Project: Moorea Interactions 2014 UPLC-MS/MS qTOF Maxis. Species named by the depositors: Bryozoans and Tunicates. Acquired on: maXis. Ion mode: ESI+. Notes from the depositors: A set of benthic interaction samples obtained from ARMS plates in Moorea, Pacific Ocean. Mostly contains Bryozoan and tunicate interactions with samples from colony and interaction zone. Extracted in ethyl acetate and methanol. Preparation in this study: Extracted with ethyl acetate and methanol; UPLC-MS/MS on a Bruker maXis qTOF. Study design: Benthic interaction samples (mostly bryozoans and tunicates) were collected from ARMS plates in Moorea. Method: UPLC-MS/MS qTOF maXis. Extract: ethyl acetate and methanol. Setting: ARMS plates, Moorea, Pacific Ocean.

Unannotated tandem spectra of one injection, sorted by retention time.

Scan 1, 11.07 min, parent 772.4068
mass_to_charge <- c(155.1815, 166.1033, 226.9506, 233.0782, 244.1300, 294.9410, 311.1544, 335.2202, 337.8942, 362.9300, 365.2951, 430.9153, 445.3806, 627.5596, 769.5624, 769.6538, 769.6911, 769.7351)
height <- c(13, 13, 59, 13, 14, 18, 13, 14, 14, 100, 13, 24, 12, 13, 16, 14, 16, 13)

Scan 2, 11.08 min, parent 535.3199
mass_to_charge <- c(133.1043, 151.0746, 158.9722, 211.2353, 237.1096, 243.0965, 265.9745, 285.2494, 292.1949, 331.1150, 349.1945, 452.9074, 477.2728, 533.2364, 533.3336, 533.4025, 533.4606, 533.5020)
height <- c(37, 35, 37, 38, 50, 39, 44, 37, 35, 45, 41, 41, 46, 40, 100, 54, 43, 38)

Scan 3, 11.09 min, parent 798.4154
mass_to_charge <- c(117.0918, 145.9972, 179.2018, 182.0883, 184.0747, 208.0047, 226.9508, 257.2249, 263.1343, 325.2031, 439.4047, 599.5485, 670.5756, 741.4784, 795.6357, 795.7229, 796.5210, 796.7148)
height <- c(36, 36, 40, 40, 100, 40, 39, 59, 78, 42, 43, 36, 40, 38, 41, 59, 45, 40)

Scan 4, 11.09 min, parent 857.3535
mass_to_charge <- c(158.9694, 226.9511, 278.9252, 279.1046, 280.1654, 430.9072, 563.3123, 685.6469, 699.3230, 730.5215, 739.4925, 788.5572, 789.5540, 790.5540, 854.5722, 854.7912, 855.7306, 855.7754)
height <- c(24, 60, 25, 24, 25, 24, 25, 27, 25, 26, 26, 53, 100, 41, 27, 33, 30, 48)

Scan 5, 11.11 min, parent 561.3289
mass_to_charge <- c(109.1055, 158.9657, 163.1154, 233.1149, 263.1665, 269.1748, 285.2508, 286.2458, 357.1500, 369.2006, 389.1524, 474.3181, 475.3493, 558.3204, 559.3369, 559.3996, 559.4589, 559.5118)
height <- c(55, 58, 71, 58, 75, 57, 75, 57, 75, 68, 67, 57, 64, 57, 57, 84, 100, 66)

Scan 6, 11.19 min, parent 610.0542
mass_to_charge <- c(148.0636, 149.0469, 167.0526, 202.9933, 221.0879, 226.9563, 236.1700, 239.1001, 267.0129, 268.0244, 269.0019, 299.0629, 300.0566, 351.6955, 355.0705, 356.0704, 357.0733, 483.0674)
height <- c(20, 24, 27, 19, 38, 20, 19, 19, 32, 24, 21, 39, 19, 22, 100, 59, 54, 19)

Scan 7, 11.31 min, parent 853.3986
mass_to_charge <- c(187.1025, 189.0114, 189.1392, 190.1340, 190.1586, 192.1657, 210.0948, 226.9468, 263.1180, 308.0885, 363.1577, 510.2754, 601.0779, 776.7709, 789.5511, 799.7053, 851.5295, 851.6339)
height <- c(55, 58, 100, 58, 73, 55, 54, 59, 72, 56, 64, 59, 55, 58, 65, 60, 59, 55)

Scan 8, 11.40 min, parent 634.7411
mass_to_charge <- c(130.1582, 158.9697, 165.0891, 209.1325, 226.1323, 226.9503, 227.9558, 237.1420, 264.2603, 265.1921, 327.3283, 362.9196, 437.1866, 445.3531, 532.4119, 631.4861, 631.5898, 632.5077)
height <- c(10, 12, 10, 10, 12, 100, 13, 16, 10, 14, 10, 23, 10, 10, 12, 18, 11, 14)

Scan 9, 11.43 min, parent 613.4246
mass_to_charge <- c(105.0945, 123.0439, 233.2357, 237.1787, 270.9749, 294.1071, 298.0730, 312.9798, 345.2800, 403.2100, 407.1447, 543.4354, 577.3630, 590.7180, 610.3708, 611.3095, 611.5371, 613.4187)
height <- c(57, 53, 48, 53, 57, 48, 51, 58, 48, 49, 48, 53, 57, 56, 51, 59, 100, 49)

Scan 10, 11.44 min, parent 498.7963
mass_to_charge <- c(90.9769, 90.9902, 104.9929, 121.1109, 153.0460, 158.9666, 161.9849, 167.0682, 226.9501, 243.1273, 261.1384, 322.2410, 410.2537, 441.1810, 443.3389, 457.2936, 496.3151, 496.8359)
height <- c(13, 15, 16, 13, 14, 100, 13, 14, 47, 13, 19, 15, 14, 13, 12, 15, 28, 12)

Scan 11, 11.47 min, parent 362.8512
mass_to_charge <- c(90.9764, 125.0312, 134.0652, 158.9665, 168.2169, 178.9921, 179.0666, 223.1000, 226.9545, 231.0677, 263.1996, 299.7145, 305.2029, 307.1480, 360.2415, 361.1760, 361.2293, 361.2713)
height <- c(26, 35, 28, 100, 27, 28, 28, 28, 62, 37, 36, 26, 35, 28, 31, 45, 48, 52)

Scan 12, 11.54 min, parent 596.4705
mass_to_charge <- c(106.1290, 189.0858, 199.1561, 226.9527, 271.2348, 273.2724, 307.2663, 311.2951, 312.3252, 313.3374, 330.3423, 339.3326, 359.2509, 362.9276, 372.1687, 469.1967, 527.3844, 594.5605)
height <- c(12, 13, 12, 40, 17, 13, 12, 100, 71, 20, 34, 13, 12, 13, 16, 15, 12, 18)

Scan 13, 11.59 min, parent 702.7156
mass_to_charge <- c(86.0123, 90.9823, 158.9639, 164.8006, 184.0729, 194.9984, 195.1234, 226.9495, 294.9370, 294.9615, 349.1742, 362.9174, 391.2016, 484.3605, 560.2798, 568.4667, 700.4102, 700.5872)
height <- c(11, 15, 24, 15, 12, 12, 13, 100, 25, 11, 13, 53, 11, 14, 12, 11, 12, 23)

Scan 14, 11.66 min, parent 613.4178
mass_to_charge <- c(153.0459, 161.1354, 163.1739, 192.0804, 203.0273, 216.9259, 239.2513, 249.0979, 267.0941, 270.8544, 317.1137, 328.3291, 459.4047, 531.7991, 544.5219, 610.5118, 611.5485, 611.5814)
height <- c(64, 81, 77, 73, 76, 64, 67, 73, 70, 83, 63, 76, 61, 61, 63, 87, 100, 83)

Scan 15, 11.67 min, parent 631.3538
mass_to_charge <- c(158.9637, 164.9670, 190.0710, 198.9284, 201.0064, 218.9279, 226.9527, 290.3414, 294.9389, 362.9300, 418.3727, 529.4675, 541.5052, 563.4583, 564.4657, 628.6016, 629.5462, 629.6004)
height <- c(19, 11, 8, 11, 8, 8, 100, 8, 8, 17, 11, 8, 8, 21, 16, 13, 11, 9)

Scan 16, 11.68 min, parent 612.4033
mass_to_charge <- c(97.1028, 144.0770, 158.9749, 221.1646, 235.1359, 237.1190, 264.2685, 289.1440, 337.7448, 353.1786, 369.2437, 437.8051, 473.4364, 518.1731, 541.4906, 576.3965, 609.4894, 610.3741)
height <- c(80, 67, 64, 67, 65, 82, 77, 68, 67, 62, 64, 68, 62, 71, 99, 71, 100, 68)

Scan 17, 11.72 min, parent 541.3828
mass_to_charge <- c(99.0483, 135.0037, 178.9919, 197.1126, 226.9507, 238.1518, 256.2715, 265.9680, 298.9228, 305.1712, 317.0682, 336.9263, 361.2284, 473.4271, 486.3693, 539.3086, 539.4891, 539.8370)
height <- c(76, 98, 100, 81, 94, 78, 74, 87, 72, 78, 78, 70, 83, 94, 72, 81, 93, 80)

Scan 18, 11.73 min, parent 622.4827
mass_to_charge <- c(107.9679, 158.9659, 221.1339, 226.9526, 271.0535, 311.2954, 312.3037, 313.3247, 338.3447, 356.3926, 366.8994, 376.9121, 397.0209, 468.3291, 512.8743, 522.8979, 619.5381, 620.2412)
height <- c(31, 87, 37, 51, 37, 94, 34, 41, 100, 33, 36, 32, 31, 34, 31, 33, 40, 31)

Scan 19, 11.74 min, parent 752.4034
mass_to_charge <- c(113.0578, 180.0462, 181.0295, 184.0699, 185.0752, 226.9479, 233.1538, 245.0559, 280.3079, 285.2099, 287.2419, 293.2451, 359.2534, 361.2731, 362.2748, 417.2175, 500.3955, 749.5520)
height <- c(35, 28, 33, 33, 32, 32, 34, 33, 29, 32, 30, 33, 30, 100, 44, 32, 30, 33)

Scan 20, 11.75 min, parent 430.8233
mass_to_charge <- c(123.0794, 141.1579, 148.1533, 151.0938, 158.9642, 206.0132, 207.1049, 226.9521, 249.1731, 285.1729, 303.3563, 311.2869, 349.2345, 358.1388, 362.2246, 373.3116, 387.1658, 429.3062)
height <- c(15, 18, 18, 22, 100, 16, 16, 19, 18, 17, 17, 19, 16, 19, 18, 16, 16, 17)

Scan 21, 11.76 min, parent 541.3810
mass_to_charge <- c(47.0145, 147.1213, 151.0376, 193.0764, 214.8483, 226.9468, 270.9785, 273.1861, 311.2980, 361.1973, 370.2748, 387.2323, 409.2185, 415.3882, 507.7943, 527.4512, 538.3444, 539.4771)
height <- c(26, 25, 21, 26, 21, 36, 20, 24, 24, 28, 22, 23, 27, 26, 22, 26, 21, 100)

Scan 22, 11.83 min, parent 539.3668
mass_to_charge <- c(114.1177, 130.9903, 158.9743, 208.1393, 217.1191, 226.9441, 256.2572, 256.2795, 308.1443, 309.1820, 311.2905, 380.2130, 384.2290, 401.4000, 405.8905, 420.2293, 504.8412, 516.3260)
height <- c(50, 50, 62, 60, 55, 84, 100, 57, 50, 59, 54, 65, 61, 61, 62, 55, 51, 73)

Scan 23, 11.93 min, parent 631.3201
mass_to_charge <- c(158.9658, 198.9539, 213.1670, 226.7945, 226.8424, 226.9518, 285.2743, 320.1592, 362.9243, 474.2876, 545.5060, 560.5450, 563.4666, 564.4742, 565.4677, 628.5989, 629.5239, 629.5743)
height <- c(26, 12, 12, 14, 12, 100, 14, 12, 17, 12, 14, 12, 83, 16, 23, 15, 22, 19)

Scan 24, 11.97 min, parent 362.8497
mass_to_charge <- c(73.0441, 90.9768, 97.9331, 116.0376, 158.9636, 181.0833, 226.9539, 228.9527, 231.8474, 251.1326, 263.1987, 265.2350, 274.2291, 301.1300, 361.1472, 361.1794, 361.2164, 361.3335)
height <- c(21, 19, 17, 17, 100, 16, 37, 15, 16, 15, 16, 15, 17, 14, 14, 31, 15, 16)

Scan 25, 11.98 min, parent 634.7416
mass_to_charge <- c(48.9192, 158.9614, 165.1739, 193.1428, 226.9519, 227.9518, 280.2551, 283.2626, 360.2192, 362.2639, 362.3813, 362.9227, 391.3246, 403.2068, 437.8869, 556.2031, 563.4696, 565.4047)
height <- c(7, 19, 6, 6, 100, 5, 6, 6, 5, 6, 8, 9, 7, 6, 6, 6, 13, 8)

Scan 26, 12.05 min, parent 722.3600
mass_to_charge <- c(121.1058, 125.1245, 135.1208, 145.1051, 169.1052, 226.9476, 284.2904, 312.0427, 328.2636, 359.2609, 360.2542, 364.2647, 364.3686, 368.2125, 589.4769, 685.4355, 719.5252, 720.4564)
height <- c(48, 24, 36, 26, 26, 34, 30, 28, 39, 94, 25, 31, 28, 25, 36, 100, 36, 36)

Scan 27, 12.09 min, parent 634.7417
mass_to_charge <- c(158.9672, 158.9926, 209.1111, 213.0286, 226.9504, 227.9648, 252.1242, 261.1938, 278.2923, 294.9282, 362.9236, 364.9502, 430.4140, 431.9460, 463.2848, 515.3889, 631.3831, 631.4291)
height <- c(19, 6, 6, 7, 100, 6, 6, 6, 7, 6, 24, 6, 8, 6, 6, 6, 10, 6)

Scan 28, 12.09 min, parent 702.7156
mass_to_charge <- c(57.9453, 152.1033, 184.0747, 209.2031, 226.9536, 233.9149, 254.1712, 294.9371, 317.9725, 336.2411, 337.2811, 362.9201, 430.9128, 548.4755, 569.4478, 611.5789, 699.6407, 700.6862)
height <- c(6, 6, 8, 6, 100, 7, 6, 7, 8, 8, 6, 16, 12, 7, 7, 6, 23, 9)

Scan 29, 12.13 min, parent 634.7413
mass_to_charge <- c(158.9637, 176.0821, 186.1299, 226.9520, 227.9532, 263.1630, 275.0725, 294.9431, 349.3422, 362.9211, 508.7625, 511.3179, 524.3547, 543.4640, 559.4340, 564.4496, 632.2997, 632.5801)
height <- c(16, 4, 4, 100, 3, 4, 3, 4, 3, 13, 4, 4, 3, 4, 4, 4, 4, 4)

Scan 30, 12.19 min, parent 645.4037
mass_to_charge <- c(135.0012, 158.9610, 226.9541, 243.9371, 294.9376, 313.2797, 361.2619, 371.2055, 421.8659, 473.3875, 577.5004, 585.5545, 611.4930, 641.6193, 642.4920, 642.6085, 643.3726, 643.4879)
height <- c(62, 100, 73, 74, 60, 67, 82, 64, 71, 77, 96, 70, 68, 67, 64, 100, 66, 64)

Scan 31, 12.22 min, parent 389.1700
mass_to_charge <- c(150.1395, 178.9860, 189.8817, 195.1015, 213.0826, 220.9330, 245.1152, 287.1411, 289.1483, 298.1214, 300.1954, 313.2019, 325.6762, 329.1413, 351.3148, 371.2165, 372.7814, 387.2300)
height <- c(63, 81, 72, 67, 67, 75, 95, 63, 74, 75, 60, 72, 79, 79, 75, 70, 100, 98)

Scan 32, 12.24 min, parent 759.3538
mass_to_charge <- c(135.0011, 158.9611, 183.0344, 187.1656, 254.1581, 273.1868, 284.9861, 352.9066, 357.2296, 605.5048, 691.5285, 692.5253, 755.5325, 755.6036, 756.6447, 756.6946, 757.6010, 757.7028)
height <- c(38, 39, 38, 41, 48, 39, 38, 39, 37, 38, 57, 100, 49, 39, 51, 48, 81, 74)

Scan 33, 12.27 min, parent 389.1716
mass_to_charge <- c(124.9333, 131.9620, 139.0775, 177.0895, 178.9840, 188.9765, 191.0707, 209.0820, 212.1034, 235.1328, 238.1152, 261.1420, 269.1331, 288.1168, 331.2347, 347.2243, 375.7141, 387.2404)
height <- c(36, 33, 32, 38, 46, 38, 40, 41, 37, 39, 35, 44, 39, 36, 39, 37, 41, 100)

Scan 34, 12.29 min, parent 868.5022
mass_to_charge <- c(207.0966, 226.9516, 297.0986, 298.1033, 362.9276, 364.1440, 377.2336, 411.2328, 502.8643, 514.8727, 566.8795, 603.4957, 732.5004, 760.8592, 799.6500, 801.5350, 865.7277, 865.8155)
height <- c(30, 100, 73, 33, 53, 28, 30, 28, 27, 28, 37, 27, 30, 27, 27, 27, 32, 28)

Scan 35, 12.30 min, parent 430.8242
mass_to_charge <- c(90.9694, 99.0483, 136.1150, 158.9648, 159.0097, 226.9588, 248.9634, 275.1887, 311.2887, 322.9983, 325.3650, 361.3190, 362.2987, 365.1963, 369.1629, 372.2374, 417.6944, 422.0748)
height <- c(13, 14, 12, 100, 17, 16, 13, 13, 20, 15, 14, 14, 15, 16, 12, 16, 13, 18)

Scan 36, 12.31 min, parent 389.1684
mass_to_charge <- c(83.1054, 123.0444, 149.0309, 153.1248, 162.0229, 178.9838, 188.9954, 240.2770, 249.1109, 259.0571, 288.1199, 289.1808, 298.3351, 317.2027, 330.3482, 383.9804, 387.2277, 387.2821)
height <- c(53, 62, 55, 93, 79, 59, 100, 57, 57, 62, 69, 60, 76, 85, 67, 52, 57, 52)

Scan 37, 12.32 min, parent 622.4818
mass_to_charge <- c(141.1300, 158.9643, 163.1565, 179.1091, 216.9252, 226.9528, 248.9355, 261.0296, 311.2933, 338.3470, 339.3477, 339.3883, 365.2499, 436.2752, 553.4600, 619.4050, 619.5851, 620.3943)
height <- c(20, 41, 22, 21, 22, 54, 20, 20, 100, 42, 38, 24, 25, 21, 22, 25, 31, 27)

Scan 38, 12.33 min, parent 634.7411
mass_to_charge <- c(85.0895, 156.9878, 158.9657, 213.1125, 224.9363, 226.9520, 228.9495, 232.9030, 238.1060, 262.2519, 271.2382, 283.2702, 294.9619, 351.1708, 488.2926, 592.8350, 632.5404, 632.6150)
height <- c(4, 4, 22, 3, 4, 100, 6, 4, 4, 3, 4, 3, 5, 3, 3, 4, 4, 5)

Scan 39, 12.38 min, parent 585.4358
mass_to_charge <- c(95.0986, 147.0925, 189.0827, 242.9287, 243.9681, 245.9569, 276.2945, 283.2560, 293.1606, 385.1693, 451.1733, 460.4582, 582.6373, 582.8869, 583.3915, 583.4271, 583.4973, 583.5503)
height <- c(47, 40, 45, 79, 44, 42, 49, 53, 44, 57, 53, 40, 50, 45, 40, 46, 52, 100)

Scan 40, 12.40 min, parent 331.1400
mass_to_charge <- c(177.8468, 187.1463, 191.0704, 298.3040, 309.0635)
height <- c(15, 39, 88, 80, 100)

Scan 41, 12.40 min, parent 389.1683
mass_to_charge <- c(79.0111, 91.0528, 103.9543, 149.0186, 214.1119, 223.8485, 257.0699, 296.3289, 298.8056, 315.8616, 319.2422, 329.3584, 334.2375, 342.1989, 342.8393, 352.6511, 387.2261, 387.2757)
height <- c(32, 77, 45, 62, 54, 54, 73, 69, 51, 62, 39, 48, 65, 51, 61, 34, 100, 48)

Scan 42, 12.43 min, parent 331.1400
mass_to_charge <- c(119.0841, 193.8952, 207.1365, 211.1973, 269.2856, 291.0703, 329.2065)
height <- c(21, 12, 85, 50, 100, 83, 62)

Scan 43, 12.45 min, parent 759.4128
mass_to_charge <- c(68.1001, 164.0068, 191.2076, 196.1056, 226.9527, 297.1061, 362.9170, 363.2789, 407.2377, 420.8852, 430.9106, 659.2379, 715.4641, 719.4922, 741.4724, 756.5872, 756.6321, 757.6389)
height <- c(47, 66, 42, 40, 56, 38, 75, 36, 36, 63, 63, 43, 36, 100, 36, 53, 58, 45)

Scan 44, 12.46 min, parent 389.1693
mass_to_charge <- c(124.9418, 185.0247, 188.9840, 191.0784, 203.8554, 204.0684, 284.8847, 287.1480, 317.1879, 331.1902, 332.1926, 333.1945, 347.1825, 373.2002, 374.2689, 386.7981, 387.2072, 387.2483)
height <- c(77, 84, 64, 75, 66, 64, 57, 57, 70, 84, 68, 73, 79, 96, 57, 89, 100, 84)

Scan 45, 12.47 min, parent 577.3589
mass_to_charge <- c(137.0933, 158.9640, 167.0732, 199.1725, 217.0900, 226.9446, 242.9256, 277.2075, 316.2008, 330.3152, 366.8888, 375.2277, 401.8027, 441.2808, 533.9751, 542.3247, 574.3676, 575.4695)
height <- c(71, 67, 90, 78, 61, 100, 62, 68, 65, 61, 74, 70, 78, 64, 75, 61, 74, 99)

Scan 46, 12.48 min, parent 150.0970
mass_to_charge <- c(106.0673, 107.0732, 116.0590, 117.1563, 119.0624, 120.0790, 121.0821, 124.1142, 133.0742, 133.1040, 134.0963, 134.1177, 134.9573, 135.1037, 135.1237, 136.1079)
height <- c(38, 31, 24, 21, 43, 100, 28, 29, 35, 35, 27, 38, 26, 52, 21, 32)

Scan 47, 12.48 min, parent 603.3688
mass_to_charge <- c(135.0127, 157.1045, 226.9489, 235.1325, 251.1327, 253.1852, 269.2238, 273.0614, 326.3050, 373.2004, 501.4426, 511.4353, 543.4935, 561.8124, 571.3643, 601.4457, 601.4803, 601.5529)
height <- c(35, 40, 94, 32, 38, 32, 34, 31, 37, 46, 40, 35, 33, 34, 34, 38, 58, 100)

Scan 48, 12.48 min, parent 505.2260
mass_to_charge <- c(108.0549, 277.1413, 299.0839, 301.2130, 302.2112, 351.1736, 371.1523, 375.3124, 379.1786, 399.3311, 419.1908, 466.5159, 486.3685, 486.4036, 500.8727, 503.2875, 503.3304, 503.4177)
height <- c(65, 59, 54, 53, 58, 70, 51, 61, 55, 51, 54, 70, 51, 56, 55, 100, 95, 68)

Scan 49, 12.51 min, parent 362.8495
mass_to_charge <- c(90.9769, 134.1200, 158.9658, 161.9771, 163.0063, 223.1646, 226.9532, 229.0130, 245.0969, 264.1223, 289.1398, 305.1950, 306.1407, 361.1872, 361.2188, 361.2694)
height <- c(35, 50, 100, 29, 37, 23, 34, 29, 21, 27, 40, 45, 29, 33, 29, 30)

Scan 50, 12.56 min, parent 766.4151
mass_to_charge <- c(158.9618, 177.1415, 184.0724, 197.9334, 226.9534, 264.1247, 352.9000, 355.9174, 362.9213, 387.2706, 429.3515, 430.9104, 430.9683, 545.8298, 725.4705, 762.5798, 763.5452, 763.6098)
height <- c(10, 12, 100, 15, 59, 10, 10, 11, 29, 10, 11, 13, 13, 10, 10, 14, 12, 10)

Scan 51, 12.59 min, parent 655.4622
mass_to_charge <- c(85.0563, 158.9627, 226.9494, 249.1453, 252.2308, 257.0732, 264.2906, 282.2719, 300.2834, 311.3261, 319.2288, 385.0759, 620.9169, 637.6373, 640.7043, 645.9499, 653.5042, 653.5785)
height <- c(29, 42, 70, 31, 30, 30, 38, 34, 32, 32, 30, 44, 34, 33, 29, 29, 47, 100)

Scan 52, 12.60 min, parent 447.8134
mass_to_charge <- c(111.0081, 174.9339, 193.0795, 212.8422, 226.9511, 237.1431, 243.9546, 259.0205, 259.1210, 265.1642, 291.2369, 337.2400, 379.2448, 381.1991, 381.2931, 385.2359, 445.2425, 445.3026)
height <- c(46, 49, 45, 47, 45, 45, 43, 47, 60, 47, 47, 48, 49, 50, 88, 46, 50, 100)

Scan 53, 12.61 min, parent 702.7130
mass_to_charge <- c(58.9638, 144.0792, 158.9631, 184.0747, 212.8540, 226.9530, 227.9599, 294.9434, 295.9397, 362.9265, 430.9190, 498.9039, 556.8985, 634.5256, 634.5679, 637.4371, 699.5817, 699.6375)
height <- c(7, 7, 11, 11, 7, 100, 7, 16, 10, 33, 7, 8, 8, 7, 7, 9, 9, 12)

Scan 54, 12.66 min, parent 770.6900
mass_to_charge <- c(158.9664, 159.0373, 184.0730, 185.0766, 226.9499, 294.9399, 352.8996, 362.9288, 363.9287, 364.9303, 430.9135, 498.9269, 563.5302, 682.6284, 731.4999, 732.5018, 767.5409, 767.6254)
height <- c(16, 9, 30, 20, 100, 35, 10, 53, 15, 12, 30, 13, 9, 10, 9, 9, 11, 14)

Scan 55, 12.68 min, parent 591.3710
mass_to_charge <- c(140.0666, 191.1422, 226.9490, 226.9778, 319.1930, 337.1565, 351.0999, 405.2289, 405.8277, 406.3406, 432.3546, 449.1997, 458.2813, 527.1058, 530.4073, 536.0093, 556.3594, 560.9326)
height <- c(74, 70, 67, 79, 77, 67, 75, 75, 74, 67, 70, 72, 69, 93, 69, 72, 97, 100)

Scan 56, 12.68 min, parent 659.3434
mass_to_charge <- c(123.0776, 226.9467, 301.2061, 301.2248, 351.2862, 352.2335, 387.1787, 391.3296, 532.7960, 583.5365, 586.5137, 591.4982, 592.4998, 592.5759, 656.5162, 656.6143, 657.5440, 657.5999)
height <- c(8, 10, 12, 10, 6, 7, 7, 8, 9, 7, 7, 100, 55, 7, 7, 9, 7, 12)

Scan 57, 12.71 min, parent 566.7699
mass_to_charge <- c(90.9765, 97.0830, 106.0306, 158.9690, 162.0152, 165.0872, 193.9509, 211.1976, 226.9509, 226.9939, 227.9568, 261.1415, 272.2932, 284.3002, 449.3971, 532.3455, 563.0012, 564.3753)
height <- c(8, 9, 10, 19, 8, 10, 10, 9, 100, 13, 9, 8, 8, 8, 8, 12, 9, 10)

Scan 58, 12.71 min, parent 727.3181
mass_to_charge <- c(78.0683, 151.0745, 181.1210, 184.0795, 293.1744, 315.7379, 354.9140, 360.2558, 360.2779, 364.3149, 591.4955, 592.4995, 593.4926, 634.8787, 685.4386, 686.4288, 687.4255, 725.6188)
height <- c(9, 7, 8, 12, 7, 8, 9, 8, 8, 8, 100, 34, 10, 8, 37, 27, 15, 9)

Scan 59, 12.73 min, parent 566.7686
mass_to_charge <- c(158.9649, 190.9933, 193.1263, 195.0962, 215.1080, 226.9506, 259.0248, 275.0267, 277.1479, 284.2897, 311.0066, 312.2914, 363.9352, 387.1974, 426.7855, 498.7788, 564.3228, 564.3813)
height <- c(65, 16, 17, 16, 15, 100, 13, 14, 15, 39, 15, 15, 13, 14, 15, 16, 13, 32)

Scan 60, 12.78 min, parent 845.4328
mass_to_charge <- c(109.0870, 131.1613, 158.0933, 184.0727, 193.0990, 226.9605, 255.1290, 343.2484, 348.1364, 366.0062, 437.8628, 488.8661, 498.9395, 670.7929, 706.6370, 706.7480, 749.4772, 782.6697)
height <- c(77, 87, 100, 72, 80, 73, 73, 75, 70, 75, 85, 82, 75, 73, 90, 82, 72, 70)
